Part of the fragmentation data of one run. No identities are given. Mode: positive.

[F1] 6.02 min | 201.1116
111.0971:29 129.0726:100 137.1088:1 147.0876:6 153.1576:2 155.0576:3 159.0731:1 165.1142:2 169.0548:2 173.1004:1 183.1287:97

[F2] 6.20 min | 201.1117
101.1286:4 111.0986:28 114.1489:1 129.1011:96 147.0748:6 153.1003:2 155.0214:2 157.0561:2 159.1225:1 165.1331:3 169.0342:3 173.1561:2 183.1233:100

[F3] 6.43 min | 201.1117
111.1002:31 129.0602:100 137.0877:1 147.0589:6 153.1351:2 155.0016:2 157.1078:1 159.1264:1 165.0900:3 169.0956:4 173.0031:2 183.1015:100

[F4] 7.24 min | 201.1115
101.1343:4 111.1097:29 129.1029:96 147.1046:8 153.1914:3 155.1262:3 157.1337:1 159.1134:1 169.1184:3 173.1923:2 183.1604:100

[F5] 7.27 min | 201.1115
101.1328:4 111.0845:28 129.0482:100 147.0427:6 153.1726:2 155.0412:3 165.1273:3 169.0989:2 173.0959:2 183.0828:99

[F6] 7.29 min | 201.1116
101.0696:3 111.0499:29 129.0445:100 145.1798:1 147.0327:7 153.1155:2 155.0250:3 157.0466:1 165.0929:3 169.1054:2 173.1540:2 183.0878:98

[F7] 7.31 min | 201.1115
111.1076:30 129.0900:100 147.0903:8 153.1752:3 155.0486:3 157.0431:2 159.1111:1 165.1592:3 168.9984:3 173.0320:1 183.0998:95

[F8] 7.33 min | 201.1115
101.1351:4 111.1079:30 129.0838:97 147.0682:6 153.0694:2 155.0254:2 157.0203:1 165.1954:2 169.0805:2 173.1992:2 183.1286:100

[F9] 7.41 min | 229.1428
83.0900:5 111.0807:6 117.1577:1 129.1002:37 142.0956:1 147.0578:44 183.0845:1 185.0233:1 193.0857:10 197.0148:1 201.1089:1 211.1198:100 212.0134:1

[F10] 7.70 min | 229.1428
71.0963:2 111.0709:7 129.1033:35 141.1621:5 142.0935:2 147.0618:45 183.1036:1 185.1375:2 187.0236:1 193.1297:11 197.1231:2 199.1703:1 201.1660:1 211.1344:100

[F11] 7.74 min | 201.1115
111.0564:29 129.0609:100 147.0797:7 153.1002:2 155.0296:6 156.0172:1 157.0403:2 159.1657:1 165.0675:3 168.9839:4 171.0345:2 173.1382:2 183.0803:98

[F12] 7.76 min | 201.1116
101.1078:4 111.1121:29 129.1146:96 147.0883:8 153.1237:2 155.0277:7 157.1306:2 159.0928:1 165.1970:2 169.1046:4 171.0695:2 173.1781:3 183.1054:100

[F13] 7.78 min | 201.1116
101.1413:4 111.1139:29 129.1023:95 147.0823:7 153.1686:1 155.0862:6 157.0100:2 165.1581:3 169.0322:5 171.0320:2 173.0961:2 183.1136:100

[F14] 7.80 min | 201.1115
101.1100:5 111.0847:29 129.1079:97 145.1157:1 147.1107:9 153.1547:2 155.1048:6 157.1051:2 159.1475:1 165.0968:2 169.0502:4 171.1057:2 173.0867:3 183.1396:100

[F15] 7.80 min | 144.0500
53.0803:19 54.0416:2 55.0785:7 65.0664:4 69.0766:3 73.0474:3 74.0997:3 80.0998:100 81.0994:6 82.1030:10 85.1049:2 87.0745:26 90.0819:6 96.0712:82 98.1154:65 99.0539:10 99.9881:6 101.0790:12 104.0728:72 111.1172:17 112.0966:26 115.0491:2 116.1034:26 125.0415:7 126.0969:43 127.0721:19 128.0545:2 129.0822:5

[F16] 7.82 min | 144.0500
53.0286:23 55.0804:6 63.0505:2 68.0982:8 80.0846:100 84.0959:20 85.0611:4 88.0935:6 89.0927:1 96.0851:71 98.0855:62 99.0522:8 100.0502:7 102.1182:6 103.1234:3 104.0672:77 108.9916:2 111.0557:16 112.0974:30 114.0676:2 116.0845:24 125.1290:5 126.0739:36 127.0559:28 129.1567:5

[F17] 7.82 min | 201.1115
101.1339:4 111.0628:27 129.0930:94 145.1743:1 147.0480:7 153.1242:2 155.0435:4 157.0324:2 165.1236:2 169.0212:5 171.0221:2 173.1594:2 183.1096:100

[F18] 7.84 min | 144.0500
53.0228:22 55.0564:8 60.0846:1 63.0877:1 65.0328:7 73.0872:2 80.0560:100 82.0843:12 84.0950:16 87.0394:26 90.1145:2 93.0972:5 96.0700:55 97.1127:8 98.0951:48 99.0924:6 100.0713:5 101.0383:8 102.0375:6 103.1319:3 104.0601:80 112.0793:34 115.0383:4 116.1048:21 125.0024:6 126.0928:34 127.0450:21 129.0761:3

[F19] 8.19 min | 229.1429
71.0499:2 101.1160:3 111.0873:7 129.1013:34 141.1862:3 142.1574:1 145.0702:2 147.0567:44 183.0749:2 185.0168:2 187.1131:1 193.0789:11 197.0171:4 199.0121:3 201.1354:2 211.1136:100

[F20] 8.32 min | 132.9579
73.0840:1 86.0993:21 87.1012:23 88.0298:11 88.9527:100 89.9976:5 91.1276:4 97.1118:5 101.0390:55 103.0534:2 105.0802:16 115.0578:7 116.1572:1

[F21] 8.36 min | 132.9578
87.0879:26 88.0419:13 88.9612:100 90.0741:6 91.0680:3 97.0381:2 101.0111:50 103.0915:1 115.0700:7 119.0445:2

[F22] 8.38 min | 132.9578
73.0473:3 78.9840:1 86.0954:21 87.0804:27 88.0521:10 88.9591:100 90.1276:6 91.0674:4 100.0965:1 101.0436:60 102.1348:1 103.0346:1 104.0723:1 105.0868:19 115.0894:8 118.9935:1

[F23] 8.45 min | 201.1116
101.1077:4 111.1132:28 129.0586:97 141.1250:1 145.1867:1 147.0933:7 153.1247:2 155.0630:23 157.0462:3 165.1344:2 169.0359:8 171.0142:10 172.1176:2 173.1981:4 183.1014:100 184.0293:2

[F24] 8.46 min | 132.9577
86.1147:26 87.0847:24 88.0432:9 88.9344:100 90.1010:7 91.1263:5 97.0948:4 101.0093:57 104.0696:1 105.1264:15 115.0449:6 116.0046:1 119.0668:2

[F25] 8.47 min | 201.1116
101.1269:4 111.0908:29 129.0725:94 145.1737:1 147.0884:6 153.0969:2 155.0343:21 157.0168:3 159.1154:1 165.1330:2 169.1517:6 171.0399:7 173.1787:3 183.0971:100 184.0778:1

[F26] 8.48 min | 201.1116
101.0962:4 111.1124:26 129.0598:91 143.1098:1 147.0842:7 153.1657:1 155.0255:21 157.1399:3 165.1484:2 169.0256:7 171.0426:8 172.1315:2 173.1270:2 183.1119:100 184.0761:1 186.1602:1

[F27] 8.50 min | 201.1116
101.0831:3 111.0724:29 129.0823:94 137.1138:2 145.1074:1 147.0569:7 153.1255:2 155.0381:22 157.0383:3 159.1241:1 165.2007:2 169.0405:6 170.9836:6 172.0179:1 173.0998:4 183.1170:100 184.0893:1

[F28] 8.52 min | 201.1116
111.0603:29 129.0594:99 137.1236:2 143.1489:1 145.0807:1 147.0464:7 153.0332:2 155.0149:23 156.1036:1 157.1092:3 159.1466:2 165.0995:3 169.0359:7 170.9819:9 172.0871:1 173.0239:3 183.0833:100 184.1134:1

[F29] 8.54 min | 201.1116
101.1369:4 111.0804:28 129.0800:94 147.0636:6 153.1640:2 155.0646:23 156.1662:1 157.0945:3 159.1452:1 165.1328:4 169.1130:6 171.0414:7 172.0909:2 173.0758:4 183.1163:100 184.1293:1 186.1570:1

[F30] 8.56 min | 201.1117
101.1147:3 111.0795:26 129.0681:93 137.1482:1 141.1633:1 147.0285:7 153.0998:2 155.0205:24 157.0296:3 159.0505:2 165.1683:2 169.1015:7 171.0715:9 172.0606:2 173.0184:4 183.0846:100

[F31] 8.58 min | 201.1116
101.1375:4 111.0977:29 117.1022:1 129.0809:94 145.0470:1 147.1063:7 153.1212:2 155.0555:21 157.0619:3 165.1466:3 169.0120:7 171.0517:8 172.0789:2 173.1504:5 183.1263:100 184.0867:1 186.1443:1

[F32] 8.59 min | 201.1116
101.0969:4 111.0935:28 114.1252:1 129.0623:95 145.1356:1 147.0641:7 153.0625:3 155.0693:21 157.1068:2 159.1965:1 165.1560:2 169.1004:6 170.9812:9 173.0100:3 183.0691:100

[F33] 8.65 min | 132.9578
86.1221:27 87.0725:28 88.0674:8 88.9901:100 90.0967:5 91.0837:3 100.0814:1 101.0493:65 103.0645:1 105.0573:16 106.0955:1 115.0449:5 119.0119:2

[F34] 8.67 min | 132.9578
73.0982:2 86.0965:31 87.0922:29 88.1085:9 88.9861:100 90.0526:5 91.1280:2 97.0767:3 101.0130:64 102.1318:1 103.0262:1 105.0781:14 115.1444:6 116.0984:1

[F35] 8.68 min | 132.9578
86.1117:33 87.0900:29 88.0624:9 89.0642:100 90.0563:6 91.1026:5 97.1108:3 100.0400:1 101.0053:62 105.1043:18 114.0410:1 115.0492:5 119.0095:2

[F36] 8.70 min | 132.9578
87.0781:27 88.0370:11 88.9859:100 97.0592:4 101.0266:64 103.0699:1 105.0949:19 115.0552:7 119.0655:1

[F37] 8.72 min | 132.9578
86.1060:29 88.0982:8 88.9776:100 91.0981:4 101.0213:60 103.0952:1 105.0878:17 115.1446:7 119.1004:3

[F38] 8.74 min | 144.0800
74.1002:1 84.1173:41 85.0633:3 88.0968:19 98.1124:59 100.1194:10 101.0149:23 102.1267:9 108.9843:10 112.0107:100 112.9655:2 115.1141:3 116.1157:26 117.1503:36 118.0626:4 126.1327:40 127.0540:52 128.0391:3 134.1564:2

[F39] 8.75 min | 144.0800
82.1086:1 84.1199:18 98.1349:40 101.0713:13 103.0782:3 104.0808:2 112.1349:34 114.1343:1 115.1127:2 116.1348:25 117.1573:52 126.1207:23 127.1138:100 128.1695:6 135.1095:6

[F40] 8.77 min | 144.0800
71.1050:5 74.0801:1 76.0950:5 85.0776:5 88.0949:4 91.0146:2 95.0763:1 96.1239:4 100.1004:4 101.0785:14 108.1113:2 111.1140:6 112.0607:43 116.0864:26 126.1295:13 127.0766:100 128.1298:2

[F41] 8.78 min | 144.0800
84.0623:19 99.1369:6 99.9625:1 101.0068:8 102.0753:5 112.1379:28 115.1222:2 117.1045:52 118.0946:2 126.1339:15 127.0391:100 130.0826:4

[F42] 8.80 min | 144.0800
84.0794:14 85.0363:4 87.0713:2 101.0080:7 112.1112:38 115.0451:2 116.0978:14 117.0715:50 126.1335:14 127.0868:100

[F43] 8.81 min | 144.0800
81.0553:3 88.0901:6 99.0497:29 101.0419:3 103.0083:2 104.0962:2 111.1507:6 112.1541:26 114.1353:6 114.9727:9 116.1421:14 126.1127:21 127.1359:100

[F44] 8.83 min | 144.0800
74.9725:1 88.0980:1 100.1381:1 101.0031:15 101.9891:4 103.1235:2 112.1430:26 115.0524:8 127.0638:100

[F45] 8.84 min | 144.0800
72.0999:2 84.1032:11 85.0938:17 96.0878:6 97.1190:4 99.1260:48 100.0945:8 112.0790:20 116.1048:12 117.1483:48 125.9801:8 127.1388:100

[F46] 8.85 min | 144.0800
82.0836:2 88.1254:11 96.1328:3 97.1082:1 101.0526:5 104.0868:2 112.0835:33 113.0514:4 126.0529:11 127.0251:100

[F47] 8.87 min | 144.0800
84.0778:12 84.8863:8 99.1175:33 100.1275:2 101.1211:10 102.0238:1 107.1236:1 111.1218:1 112.0726:29 114.9647:1 116.1425:10 126.1253:12 127.0685:100 128.0800:4 129.0388:1

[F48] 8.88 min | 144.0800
72.1026:1 80.1158:2 88.1117:1 98.1203:15 99.1221:56 100.9936:7 103.0480:2 115.0772:4 117.1056:44 126.1371:9 127.0389:100 128.0145:2

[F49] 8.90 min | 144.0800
69.0005:1 99.1174:28 101.1001:16 105.1297:2 112.0166:54 113.1381:2 116.1103:15 117.1376:43 122.1605:3 126.9849:100

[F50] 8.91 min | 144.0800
99.0714:32 99.9480:6 101.0342:11 102.1277:3 103.9643:2 112.1455:29 113.0386:3 117.1555:17 118.1092:8 126.1179:10 127.0682:100 129.0276:4

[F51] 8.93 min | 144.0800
60.0715:3 85.0514:5 87.9867:4 95.0947:1 99.0618:43 100.0218:3 101.0490:4 103.1373:1 111.1376:9 112.0833:39 113.1048:4 115.1186:2 126.0595:17 127.0345:100 129.1285:2

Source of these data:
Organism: Homo sapiens
Instrument: LTQ Orbitrap Velos (Thermo Scientific)
Sample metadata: material: maternal plasma
Data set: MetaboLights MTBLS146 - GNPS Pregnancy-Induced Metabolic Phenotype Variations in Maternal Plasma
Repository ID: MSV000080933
